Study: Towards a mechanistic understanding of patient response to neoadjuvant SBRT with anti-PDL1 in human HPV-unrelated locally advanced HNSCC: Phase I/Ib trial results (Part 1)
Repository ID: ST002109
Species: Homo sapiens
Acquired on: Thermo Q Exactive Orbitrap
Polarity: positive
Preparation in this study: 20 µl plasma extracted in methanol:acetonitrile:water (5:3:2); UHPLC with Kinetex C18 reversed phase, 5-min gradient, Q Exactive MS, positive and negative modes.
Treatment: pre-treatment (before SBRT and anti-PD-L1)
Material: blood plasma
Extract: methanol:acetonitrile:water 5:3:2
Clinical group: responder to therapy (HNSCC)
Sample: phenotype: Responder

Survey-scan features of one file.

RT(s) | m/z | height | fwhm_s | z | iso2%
118 | 255.207 | 1.2e5 | 4 | - | -
118 | 352.291 | 1.2e5 | 9 | - | -
118 | 83.082 | 1.2e5 | 8 | - | -
118 | 165.128 | 8.9e4 | 4 | - | -
118 | 914.559 | 8.4e4 | 3 | 1 | -
118 | 736.575 | 7.8e4 | 10 | - | -
118 | 519.244 | 6.9e4 | 3 | - | -
118 | 558.385 | 6.5e4 | 2 | - | -
118 | 514.358 | 6.4e4 | 3 | - | -
118 | 251.128 | 6.4e4 | 2 | - | -
118 | 470.332 | 5.3e4 | 3 | - | -
118 | 375.201 | 4.2e4 | 3 | - | -
118 | 730.537 | 3.7e4 | 6 | - | -
118 | 791.561 | 3.7e4 | 3 | - | -
118 | 144.138 | 3.7e4 | 5 | - | -
118 | 602.410 | 3.5e4 | 2 | - | -
118 | 88.040 | 2.6e4 | 3 | - | -
118 | 239.118 | 3.3e5 | 3 | 1 | -
118 | 780.551 | 1.9e5 | 12 | - | -
118 | 241.107 | 1.6e5 | 4 | - | -
118 | 240.232 | 1.5e5 | 3 | - | -
118 | 297.167 | 1.4e5 | 2 | - | -
118 | 82.638 | 1.4e5 | 2 | - | -
118 | 302.215 | 1.4e5 | 3 | - | -
118 | 264.268 | 1.4e5 | 3 | - | -
118 | 129.091 | 1.0e5 | 2 | - | -
118 | 256.191 | 7.4e4 | 3 | - | -
118 | 153.127 | 7.3e4 | 5 | - | -
118 | 133.101 | 7.2e4 | 6 | - | -
118 | 227.200 | 7.0e4 | 6 | - | -
118 | 426.306 | 6.3e4 | 2 | - | -
118 | 796.583 | 6.3e4 | 10 | - | -
118 | 345.191 | 5.5e4 | 2 | - | -
118 | 768.552 | 5.3e4 | 8 | - | -
118 | 320.243 | 5.2e4 | 3 | - | -
118 | 255.159 | 5.1e4 | 4 | - | -
118 | 290.269 | 4.0e4 | 2 | - | -
118 | 330.228 | 3.9e4 | 4 | - | -
118 | 727.572 | 3.6e4 | 2 | - | -
118 | 81.071 | 2.3e4 | 3 | - | -
119 | 732.553 | 3.4e5 | 10 | 1 | -
119 | 342.264 | 2.7e5 | 4 | 1 | -
119 | 749.588 | 2.4e5 | 9 | 1 | -
119 | 526.377 | 1.8e5 | 10 | - | -
119 | 193.122 | 1.5e5 | 3 | - | -
119 | 768.588 | 1.5e5 | 8 | 1 | -
119 | 730.593 | 1.3e5 | 9 | - | -
119 | 125.000 | 1.2e5 | 6 | - | -
119 | 772.584 | 1.1e5 | 10 | - | -
119 | 690.562 | 1.0e5 | 7 | - | -
119 | 812.610 | 8.7e4 | 10 | - | -
119 | 400.196 | 6.2e4 | 3 | - | -
119 | 725.556 | 5.9e4 | 8 | 1 | -
119 | 570.355 | 5.7e4 | 6 | - | -
119 | 237.148 | 4.9e4 | 4 | - | -
119 | 155.143 | 4.7e4 | 5 | - | -
119 | 209.154 | 4.5e4 | 5 | - | -
119 | 707.540 | 4.1e4 | 4 | - | -
119 | 297.206 | 4.0e4 | 2 | - | -
119 | 790.620 | 4.0e4 | 7 | - | -
119 | 746.604 | 3.4e4 | 4 | - | -
119 | 833.586 | 3.2e4 | 6 | - | -
119 | 214.180 | 7.8e4 | 3 | - | -
119 | 804.551 | 6.2e4 | 9 | 1 | -
119 | 197.154 | 4.9e4 | 9 | - | -
119 | 272.258 | 4.4e4 | 2 | - | -
119 | 166.026 | 4.1e4 | 4 | - | -
119 | 277.201 | 3.2e4 | 3 | - | -
119 | 82.639 | 7.3e4 | 5 | - | -
119 | 770.565 | 5.4e4 | 6 | - | -
119 | 207.138 | 3.8e4 | 6 | - | -
119 | 740.522 | 2.5e4 | 5 | - | -
120 | 756.553 | 3.4e5 | 9 | 1 | -
120 | 735.572 | 3.2e5 | 10 | - | -
120 | 569.256 | 2.2e5 | 3 | 1 | -
120 | 502.292 | 1.9e5 | 4 | 1 | -
120 | 546.355 | 1.8e5 | 6 | 1 | -
120 | 834.600 | 1.5e5 | 9 | - | -
120 | 766.573 | 1.5e5 | 10 | 1 | -
120 | 368.279 | 1.3e5 | 3 | 1 | -
120 | 759.635 | 1.2e5 | 9 | - | -
120 | 494.296 | 1.0e5 | 3 | - | -
120 | 800.615 | 1.0e5 | 11 | - | -
120 | 277.128 | 1.0e5 | 3 | - | -
120 | 185.165 | 9.3e4 | 3 | - | -
120 | 781.555 | 9.2e4 | 13 | - | -
120 | 794.604 | 8.6e4 | 6 | - | -
120 | 227.164 | 7.1e4 | 3 | - | -
120 | 342.278 | 6.9e4 | 4 | - | -
120 | 297.242 | 6.4e4 | 9 | - | -
120 | 799.667 | 6.3e4 | 6 | - | -
120 | 792.589 | 6.0e4 | 9 | 1 | -
120 | 832.584 | 5.8e4 | 8 | - | -
120 | 459.258 | 5.6e4 | 2 | - | -
120 | 773.588 | 5.6e4 | 10 | - | -
120 | 217.122 | 5.2e4 | 3 | - | -
120 | 365.159 | 5.1e4 | 3 | - | -
120 | 746.568 | 5.0e4 | 6 | - | -
120 | 529.264 | 5.0e4 | 2 | - | -
120 | 522.327 | 4.5e4 | 3 | - | -
